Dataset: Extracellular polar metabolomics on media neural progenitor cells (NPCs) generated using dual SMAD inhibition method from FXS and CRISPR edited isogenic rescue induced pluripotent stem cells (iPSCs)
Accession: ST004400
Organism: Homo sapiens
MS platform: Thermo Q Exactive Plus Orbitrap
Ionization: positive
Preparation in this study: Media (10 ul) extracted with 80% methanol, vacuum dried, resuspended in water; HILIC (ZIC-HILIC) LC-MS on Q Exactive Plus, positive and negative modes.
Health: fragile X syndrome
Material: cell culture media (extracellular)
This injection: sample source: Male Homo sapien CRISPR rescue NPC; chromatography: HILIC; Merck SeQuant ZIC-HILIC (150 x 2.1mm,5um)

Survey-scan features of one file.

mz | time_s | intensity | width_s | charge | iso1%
118.090 | 496 | 1.3e5 | 23 | - | -
225.053 | 497 | 4.1e5 | 23 | - | -
156.113 | 497 | 2.9e5 | 44 | - | -
146.092 | 497 | 2.9e5 | 14 | - | -
210.072 | 497 | 2.5e5 | 21 | - | -
97.029 | 497 | 1.8e5 | 45 | - | -
81.034 | 497 | 1.5e5 | 26 | - | -
167.081 | 499 | 3.1e5 | 46 | - | -
116.034 | 499 | 3.0e5 | 11 | - | -
527.139 | 499 | 2.6e5 | 14 | - | -
249.053 | 499 | 1.5e5 | 10 | - | -
316.190 | 499 | 1.4e5 | 17 | - | -
147.168 | 499 | 1.1e5 | 43 | - | -
142.134 | 500 | 2.7e5 | 67 | - | -
112.112 | 500 | 1.9e5 | 78 | - | -
251.054 | 500 | 1.8e5 | 11 | - | -
183.080 | 500 | 1.8e5 | 30 | - | -
184.108 | 500 | 1.5e5 | 13 | - | -
388.181 | 500 | 1.3e5 | 13 | - | -
161.071 | 500 | 1.2e5 | 16 | - | -
253.147 | 500 | 1.1e5 | 27 | - | -
325.112 | 500 | 1.1e5 | 13 | - | -
89.071 | 500 | 9.8e4 | 34 | - | -
127.039 | 502 | 2.1e5 | 13 | - | -
237.123 | 502 | 1.8e5 | 28 | - | -
222.181 | 502 | 1.5e5 | 126 | - | -
321.155 | 502 | 9.5e4 | 7 | - | -
231.181 | 502 | 9.5e4 | 96 | - | -
533.156 | 503 | 3.4e5 | 11 | - | -
129.139 | 503 | 2.5e5 | 150 | - | -
185.092 | 503 | 1.9e5 | 36 | - | -
119.118 | 503 | 1.7e5 | 123 | - | -
511.161 | 503 | 1.7e5 | 10 | - | -
230.140 | 503 | 1.3e5 | 90 | - | -
188.139 | 503 | 1.1e5 | 40 | - | -
194.081 | 503 | 1.1e5 | 14 | - | -
215.139 | 503 | 1.0e5 | 40 | - | -
213.142 | 503 | 9.5e4 | 29 | - | -
249.144 | 503 | 8.1e4 | 63 | - | -
136.076 | 503 | 7.8e4 | 79 | - | -
